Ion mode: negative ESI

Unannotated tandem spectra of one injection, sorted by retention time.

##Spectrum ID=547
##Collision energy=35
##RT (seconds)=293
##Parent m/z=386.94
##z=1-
# mz I(rel)
272.83 100
273.84 25

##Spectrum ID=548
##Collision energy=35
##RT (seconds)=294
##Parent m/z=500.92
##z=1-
# mz I(rel)
272.89 40
273.96 9
384.90 8
386.17 10
386.85 100
387.80 37
454.93 2
480.84 4
482.85 2

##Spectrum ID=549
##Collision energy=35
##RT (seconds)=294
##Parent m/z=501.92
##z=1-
# mz I(rel)
159.00 3
272.84 47
273.84 11
274.91 9
386.71 100
387.77 42
388.86 35

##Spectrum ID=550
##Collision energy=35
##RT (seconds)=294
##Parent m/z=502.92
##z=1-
# mz I(rel)
158.99 3
272.90 53
273.97 14
274.96 12
386.83 100
387.86 46
388.84 43
389.84 14

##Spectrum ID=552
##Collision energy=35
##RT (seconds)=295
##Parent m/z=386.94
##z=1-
# mz I(rel)
271.03 3
272.91 100
273.91 24

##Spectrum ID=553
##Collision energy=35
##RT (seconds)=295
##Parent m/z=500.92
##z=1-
# mz I(rel)
272.95 42
273.97 10
384.83 12
386.72 100
387.89 35
440.77 3
452.81 4
453.96 4
454.83 6
455.82 3
480.83 13
481.81 7
482.83 7
498.67 5

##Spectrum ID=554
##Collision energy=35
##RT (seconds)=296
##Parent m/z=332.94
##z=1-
# mz I(rel)
143.00 3
218.90 3
264.88 3
274.88 100
275.92 20
286.97 3
288.96 3
304.83 2

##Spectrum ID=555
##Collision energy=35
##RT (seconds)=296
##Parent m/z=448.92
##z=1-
# mz I(rel)
240.95 3
274.96 2
332.86 94
333.86 34
334.86 100
335.83 19
358.94 3
388.85 8
389.88 4
390.82 15
391.90 5
401.91 4
402.90 4
430.86 2

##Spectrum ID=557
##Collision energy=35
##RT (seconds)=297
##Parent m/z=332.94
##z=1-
# mz I(rel)
142.99 3
218.82 4
264.89 2
274.93 100
275.91 19
286.93 3
289.11 3
304.99 2

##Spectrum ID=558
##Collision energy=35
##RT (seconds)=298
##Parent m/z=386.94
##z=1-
# mz I(rel)
270.95 4
272.27 7
272.92 100
273.88 29
339.17 2
340.02 4
340.84 9
341.81 3

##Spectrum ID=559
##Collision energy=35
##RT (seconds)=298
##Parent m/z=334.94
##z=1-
# mz I(rel)
142.90 2
220.91 3
274.79 3
275.87 29
276.83 100
277.92 19
289.88 2
290.95 3
306.89 2

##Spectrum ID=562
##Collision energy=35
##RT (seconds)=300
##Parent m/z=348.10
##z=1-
# mz I(rel)
206.94 97
207.97 4
278.94 6
280.95 2
290.84 34
291.84 2
304.05 100
305.14 7

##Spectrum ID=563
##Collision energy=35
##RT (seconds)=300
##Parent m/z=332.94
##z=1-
# mz I(rel)
142.96 3
218.86 4
274.85 100
275.81 22
286.93 3
288.89 4

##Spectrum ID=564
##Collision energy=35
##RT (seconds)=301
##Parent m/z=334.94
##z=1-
# mz I(rel)
142.94 4
220.84 3
274.97 5
275.92 28
276.88 100
277.89 15
288.94 2
290.83 4
306.89 2

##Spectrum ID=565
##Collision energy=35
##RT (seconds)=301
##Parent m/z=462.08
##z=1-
# mz I(rel)
207.10 10
275.04 46
276.06 13
348.87 25
369.95 32
370.95 9
372.01 91
373.05 36
392.72 11
394.86 14
402.84 34
404.89 58
415.91 100
416.89 38

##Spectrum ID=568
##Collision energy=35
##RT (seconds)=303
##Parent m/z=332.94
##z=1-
# mz I(rel)
142.94 3
218.94 3
265.00 2
274.88 100
275.95 20
286.97 3
288.96 3
304.95 2

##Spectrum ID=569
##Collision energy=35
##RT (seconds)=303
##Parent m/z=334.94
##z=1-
# mz I(rel)
143.00 2
220.93 3
274.89 2
275.89 27
276.88 100
277.88 16
289.95 2
290.89 3

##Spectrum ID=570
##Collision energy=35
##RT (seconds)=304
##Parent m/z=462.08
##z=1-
# mz I(rel)
218.91 9
226.11 9
275.09 49
276.05 13
348.90 21
370.02 32
372.01 85
372.99 24
393.00 11
394.83 19
402.87 57
404.84 85
416.00 100
417.01 31

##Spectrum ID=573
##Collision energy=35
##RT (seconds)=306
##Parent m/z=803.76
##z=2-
# mz I(rel)
706.95 36
728.90 14
729.94 53
734.39 14
735.95 20
736.57 22
752.09 14
756.03 39
757.30 71
758.43 48
779.07 18
780.30 100
783.46 19
789.23 17

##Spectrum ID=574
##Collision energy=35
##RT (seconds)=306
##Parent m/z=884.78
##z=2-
# mz I(rel)
637.78 21
733.87 15
746.70 30
787.97 100
788.80 15
792.80 20
810.86 65
814.88 69
816.33 35
837.04 33
837.74 24
839.16 21
847.03 21
861.12 42

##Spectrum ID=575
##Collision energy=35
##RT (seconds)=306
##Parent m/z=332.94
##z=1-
# mz I(rel)
143.00 4
218.96 4
221.00 2
265.00 4
274.91 100
275.88 21
286.03 5
287.03 3
289.02 3
304.89 3

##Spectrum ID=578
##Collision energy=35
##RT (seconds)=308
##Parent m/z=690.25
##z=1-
# mz I(rel)
642.94 4
644.11 100

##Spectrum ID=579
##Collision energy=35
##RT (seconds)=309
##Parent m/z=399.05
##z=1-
# mz I(rel)
152.86 8
153.94 3
170.90 100
171.97 3
226.92 9
244.97 36
246.01 3
307.00 19
325.06 3
339.84 6
352.00 2
353.01 2

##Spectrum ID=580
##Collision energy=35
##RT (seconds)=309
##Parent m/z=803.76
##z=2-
# mz I(rel)
420.96 24
460.95 17
648.01 17
657.80 13
707.07 17
728.00 13
730.28 14
735.45 20
755.20 14
756.00 30
757.04 100
758.13 77
759.75 16
780.37 37

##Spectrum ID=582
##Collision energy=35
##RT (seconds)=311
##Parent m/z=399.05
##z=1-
# mz I(rel)
152.90 9
154.14 2
170.92 100
171.99 3
227.00 10
245.02 37
246.00 3
301.14 5
306.95 27
325.07 2
339.95 5
351.89 4

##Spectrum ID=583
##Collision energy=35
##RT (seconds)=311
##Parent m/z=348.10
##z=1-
# mz I(rel)
207.03 89
208.15 4
278.90 3
290.89 19
303.97 100
305.11 6
329.11 3

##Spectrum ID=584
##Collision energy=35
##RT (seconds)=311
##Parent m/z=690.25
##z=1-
# mz I(rel)
502.89 3
516.09 2
608.88 2
642.75 6
644.02 100
645.02 2

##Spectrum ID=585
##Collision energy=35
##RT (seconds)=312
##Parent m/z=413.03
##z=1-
# mz I(rel)
153.99 12
232.83 8
241.00 23
259.01 100
260.09 6
320.92 18
328.90 5
339.00 3
344.10 2
344.96 3
354.07 3
366.13 3
367.13 3
395.01 14

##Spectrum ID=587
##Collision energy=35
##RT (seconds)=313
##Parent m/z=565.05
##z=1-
# mz I(rel)
211.03 2
323.01 100
323.97 9
403.05 2

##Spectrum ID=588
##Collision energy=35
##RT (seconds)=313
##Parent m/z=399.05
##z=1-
# mz I(rel)
152.89 8
154.07 3
170.88 100
171.98 2
227.02 10
244.94 37
245.97 3
301.05 7
307.01 17
314.76 2
330.95 4
340.08 5
353.05 3
380.92 2

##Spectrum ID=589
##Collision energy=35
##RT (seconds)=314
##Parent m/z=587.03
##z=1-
# mz I(rel)
240.98 8
312.94 6
322.95 100
324.10 9
343.01 11
407.01 7
424.90 58
425.99 5
466.90 32
500.62 6
502.56 5
543.96 19
568.93 22
569.96 4

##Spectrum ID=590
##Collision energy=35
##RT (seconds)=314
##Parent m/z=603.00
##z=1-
# mz I(rel)
211.01 4
322.97 100
324.07 9
358.99 4
376.90 5
440.91 28
469.86 6
482.81 32
483.95 4
518.41 5
559.82 48
560.95 6
584.84 21
585.96 4

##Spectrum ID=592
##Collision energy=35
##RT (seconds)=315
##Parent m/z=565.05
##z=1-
# mz I(rel)
322.91 100
323.93 10
402.97 3

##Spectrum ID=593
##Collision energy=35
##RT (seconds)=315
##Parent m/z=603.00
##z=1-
# mz I(rel)
322.95 100
323.92 10
358.98 6
376.82 5
440.82 34
469.88 9
482.83 30
483.93 5
516.38 5
518.41 10
559.90 50
560.91 9
584.85 24
586.01 5

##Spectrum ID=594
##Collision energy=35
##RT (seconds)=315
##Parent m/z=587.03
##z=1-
# mz I(rel)
241.06 7
313.05 7
323.00 100
324.02 8
342.98 10
424.99 58
426.02 6
466.98 30
500.38 7
501.51 10
502.55 16
543.99 19
568.93 26
569.83 6

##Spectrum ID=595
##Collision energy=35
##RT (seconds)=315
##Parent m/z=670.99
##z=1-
# mz I(rel)
584.41 2
586.58 4
624.87 100

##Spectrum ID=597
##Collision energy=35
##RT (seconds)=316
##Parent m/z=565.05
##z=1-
# mz I(rel)
211.02 2
322.99 100
324.11 8
403.02 2

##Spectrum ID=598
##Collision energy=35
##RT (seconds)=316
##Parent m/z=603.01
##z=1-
# mz I(rel)
322.97 100
323.99 6
358.96 6
376.80 4
434.43 4
440.85 26
470.00 6
482.92 24
516.42 6
517.66 8
518.46 13
559.89 53
561.02 7
584.99 20

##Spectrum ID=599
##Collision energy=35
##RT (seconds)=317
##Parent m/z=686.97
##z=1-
# mz I(rel)
516.42 5
518.56 2
564.99 4
600.28 11
601.54 3
602.37 8
640.82 100

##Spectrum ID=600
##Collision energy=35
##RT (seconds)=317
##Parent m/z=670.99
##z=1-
# mz I(rel)
534.92 9
584.80 3
585.45 5
586.50 6
623.44 5
624.89 100
625.84 3

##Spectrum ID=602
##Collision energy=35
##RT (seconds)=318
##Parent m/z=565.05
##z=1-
# mz I(rel)
211.06 3
322.94 100
323.94 10

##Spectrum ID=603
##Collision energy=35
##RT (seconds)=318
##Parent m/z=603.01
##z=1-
# mz I(rel)
241.04 5
322.98 100
324.11 10
358.95 4
376.86 5
440.86 29
466.71 16
469.97 8
482.84 31
517.52 4
518.53 18
559.94 51
560.96 8
584.88 26

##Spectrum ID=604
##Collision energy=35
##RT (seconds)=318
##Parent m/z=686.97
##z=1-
# mz I(rel)
442.90 7
516.38 3
522.78 2
548.89 11
550.45 3
564.98 24
565.98 4
586.86 3
600.33 10
601.67 8
602.48 23
604.62 2
640.91 100

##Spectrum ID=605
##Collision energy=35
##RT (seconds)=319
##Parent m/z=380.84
# mz I(rel)
212.84 3
294.82 2
296.59 100

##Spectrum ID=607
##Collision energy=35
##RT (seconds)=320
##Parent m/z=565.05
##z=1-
# mz I(rel)
210.92 2
322.90 100
323.94 9
402.90 2
478.56 2
480.60 5
482.62 5

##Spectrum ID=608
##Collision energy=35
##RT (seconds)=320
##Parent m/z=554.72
# mz I(rel)
468.55 11
470.43 100

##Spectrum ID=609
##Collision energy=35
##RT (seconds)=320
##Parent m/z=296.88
# mz I(rel)
128.81 100
212.69 35

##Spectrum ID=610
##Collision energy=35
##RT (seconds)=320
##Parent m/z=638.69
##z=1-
# mz I(rel)
466.62 12
470.52 12
552.61 9
554.35 100

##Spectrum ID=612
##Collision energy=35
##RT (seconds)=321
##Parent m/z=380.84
# mz I(rel)
212.82 3
296.53 100

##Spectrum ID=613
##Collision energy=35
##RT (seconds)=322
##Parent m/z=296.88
# mz I(rel)
128.84 100
129.90 2
212.69 40

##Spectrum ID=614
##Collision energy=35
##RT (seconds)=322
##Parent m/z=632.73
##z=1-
# mz I(rel)
380.59 10
464.40 34
546.43 12
548.37 100
549.45 2

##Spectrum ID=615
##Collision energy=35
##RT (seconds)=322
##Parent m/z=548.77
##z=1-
# mz I(rel)
296.74 4
380.46 48
462.60 2
464.40 100

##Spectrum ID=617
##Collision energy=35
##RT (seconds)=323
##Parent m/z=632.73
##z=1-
# mz I(rel)
380.54 7
464.40 29
546.44 5
548.31 100
549.38 2

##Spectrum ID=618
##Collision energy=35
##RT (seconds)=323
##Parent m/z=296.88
# mz I(rel)
128.85 100
212.73 39

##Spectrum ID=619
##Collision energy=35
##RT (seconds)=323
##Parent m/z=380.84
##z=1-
# mz I(rel)
212.75 4
296.62 100
297.72 2

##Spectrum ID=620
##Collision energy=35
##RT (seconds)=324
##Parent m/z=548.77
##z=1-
# mz I(rel)
296.66 5
380.50 47
464.33 100

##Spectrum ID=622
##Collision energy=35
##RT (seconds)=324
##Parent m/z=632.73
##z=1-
# mz I(rel)
380.51 7
464.34 30
470.59 2
546.52 2
548.31 100
572.52 4
586.62 2

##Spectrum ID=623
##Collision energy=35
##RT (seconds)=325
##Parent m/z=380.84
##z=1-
# mz I(rel)
212.80 3
296.55 100
297.72 3

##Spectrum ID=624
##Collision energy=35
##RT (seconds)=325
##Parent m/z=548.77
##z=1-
# mz I(rel)
296.64 4
380.46 44
464.38 100
488.47 3

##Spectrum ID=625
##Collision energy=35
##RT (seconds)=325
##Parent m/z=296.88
# mz I(rel)
128.84 100
212.64 39

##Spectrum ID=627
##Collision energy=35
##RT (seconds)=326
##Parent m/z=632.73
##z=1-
# mz I(rel)
380.55 6
464.36 30
470.53 3
526.31 3
548.32 100
549.55 2
572.62 3
586.30 3

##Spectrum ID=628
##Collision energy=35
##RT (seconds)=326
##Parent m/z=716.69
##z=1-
# mz I(rel)
380.48 5
464.40 10
548.29 50
550.41 10
580.49 3
610.50 2
632.33 100
652.30 2
670.38 3

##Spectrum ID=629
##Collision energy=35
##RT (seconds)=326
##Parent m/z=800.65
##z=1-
# mz I(rel)
380.55 2
464.42 7
548.33 19
631.68 5
632.33 38
634.45 16
664.42 6
694.11 3
716.20 100
754.39 6

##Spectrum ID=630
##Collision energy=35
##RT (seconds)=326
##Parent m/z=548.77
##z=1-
# mz I(rel)
296.75 5
380.41 45
464.40 100
488.57 3

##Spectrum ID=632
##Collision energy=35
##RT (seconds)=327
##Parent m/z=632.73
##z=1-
# mz I(rel)
380.55 8
464.45 30
526.48 2
548.32 100
549.38 2

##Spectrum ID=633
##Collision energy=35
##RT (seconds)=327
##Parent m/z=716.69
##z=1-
# mz I(rel)
380.42 6
464.38 13
548.31 59
550.39 6
580.50 2
632.27 100
633.45 3
670.20 5

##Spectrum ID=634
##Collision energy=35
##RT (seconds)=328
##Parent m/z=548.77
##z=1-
# mz I(rel)
296.57 5
380.57 47
464.39 100

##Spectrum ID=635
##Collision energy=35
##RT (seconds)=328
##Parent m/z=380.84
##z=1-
# mz I(rel)
128.95 2
212.86 3
296.62 100
297.66 2

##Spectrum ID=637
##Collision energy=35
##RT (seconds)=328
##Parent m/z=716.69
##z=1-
# mz I(rel)
380.57 7
464.42 15
548.29 62
550.56 3
630.41 3
632.24 100
670.43 3

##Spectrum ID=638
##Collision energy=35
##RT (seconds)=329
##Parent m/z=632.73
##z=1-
# mz I(rel)
380.66 7
464.31 34
548.34 100
549.32 2

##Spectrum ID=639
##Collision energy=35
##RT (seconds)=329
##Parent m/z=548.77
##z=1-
# mz I(rel)
296.67 5
380.50 52
464.35 100

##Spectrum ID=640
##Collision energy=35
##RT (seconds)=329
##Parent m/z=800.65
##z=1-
# mz I(rel)
380.57 4
464.55 6
548.29 25
632.29 59
634.37 6
664.24 3
714.31 5
715.57 10
716.18 100
754.03 3

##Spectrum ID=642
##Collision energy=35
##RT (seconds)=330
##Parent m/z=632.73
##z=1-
# mz I(rel)
380.52 8
464.40 32
546.56 2
548.32 100
549.27 3

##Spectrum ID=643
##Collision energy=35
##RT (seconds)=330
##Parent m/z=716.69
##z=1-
# mz I(rel)
380.51 8
464.34 12
548.37 63
630.49 8
632.25 100
670.37 4
692.28 4

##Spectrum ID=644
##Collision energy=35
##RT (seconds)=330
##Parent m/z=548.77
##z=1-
# mz I(rel)
296.62 6
380.46 49
464.39 100

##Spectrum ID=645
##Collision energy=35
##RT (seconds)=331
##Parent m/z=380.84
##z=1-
# mz I(rel)
212.77 3
296.56 100
297.61 2

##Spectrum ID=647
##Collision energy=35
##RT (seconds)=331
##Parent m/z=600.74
# mz I(rel)
482.65 2
501.09 11
512.51 3
514.61 100
515.88 14
516.74 52
552.74 7
554.10 3
554.71 9
580.80 4
582.64 34

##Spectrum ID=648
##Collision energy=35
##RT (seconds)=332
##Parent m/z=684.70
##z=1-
# mz I(rel)
542.53 4
598.44 100
599.55 13
600.60 53
604.48 3
622.57 7
636.43 11
637.53 3
638.55 13
647.39 2
664.52 17
665.60 9
666.51 18
667.77 2

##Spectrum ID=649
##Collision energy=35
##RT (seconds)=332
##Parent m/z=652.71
# mz I(rel)
566.56 60
567.46 4
568.49 100
569.53 2
605.54 2
606.50 3
632.86 5
633.87 2
634.60 5

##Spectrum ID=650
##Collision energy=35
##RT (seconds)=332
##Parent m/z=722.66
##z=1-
# mz I(rel)
488.59 15
554.46 3
624.56 15
634.39 4
636.43 20
638.34 46
674.73 3
676.24 100
677.11 4
697.68 3
702.49 16
703.52 6
704.38 9

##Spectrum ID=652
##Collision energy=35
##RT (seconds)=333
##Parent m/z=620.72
# mz I(rel)
484.00 6
488.78 6
528.79 4
534.38 5
535.56 24
537.76 4
566.70 4
573.60 11
574.59 5
600.64 43
602.42 100
603.58 6
604.43 14
620.43 4

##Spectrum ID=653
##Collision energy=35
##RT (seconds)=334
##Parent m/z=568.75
# mz I(rel)
314.76 23
432.70 14
450.74 11
468.62 83
469.73 7
482.63 100
483.66 9
484.56 81
521.64 8
548.52 29
549.98 29
550.67 83
552.04 8
552.68 8

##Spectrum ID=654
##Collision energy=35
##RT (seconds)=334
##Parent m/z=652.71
# mz I(rel)
470.70 25
472.68 9
516.35 7
553.84 14
562.62 9
566.56 57
568.59 100
602.52 21
605.85 10
606.79 11
616.80 16
632.69 59
633.65 19
634.64 96

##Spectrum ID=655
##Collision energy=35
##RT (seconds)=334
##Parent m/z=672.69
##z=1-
# mz I(rel)
490.46 15
526.55 15
530.67 15
573.42 47
584.70 13
621.67 32
624.77 31
625.60 22
634.90 19
648.55 14
652.57 100
653.68 56
654.50 46
670.62 26

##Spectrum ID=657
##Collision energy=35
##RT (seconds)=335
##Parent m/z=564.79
# mz I(rel)
322.94 4
466.56 100

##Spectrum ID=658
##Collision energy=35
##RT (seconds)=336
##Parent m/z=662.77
# mz I(rel)
466.62 2
564.47 100
642.58 4
644.60 5

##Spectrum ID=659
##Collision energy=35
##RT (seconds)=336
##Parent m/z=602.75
# mz I(rel)
503.04 6
504.61 100
584.55 7

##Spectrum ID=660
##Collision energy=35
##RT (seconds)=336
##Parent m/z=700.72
# mz I(rel)
600.94 5
602.48 100

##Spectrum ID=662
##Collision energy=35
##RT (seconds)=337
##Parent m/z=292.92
# mz I(rel)
194.86 100

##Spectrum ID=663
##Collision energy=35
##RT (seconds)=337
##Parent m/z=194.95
# mz I(rel)
96.94 4
176.79 100

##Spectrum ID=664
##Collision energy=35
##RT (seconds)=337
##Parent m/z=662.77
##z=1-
# mz I(rel)
466.63 2
563.97 13
564.65 100
613.56 2
642.65 4
644.49 10
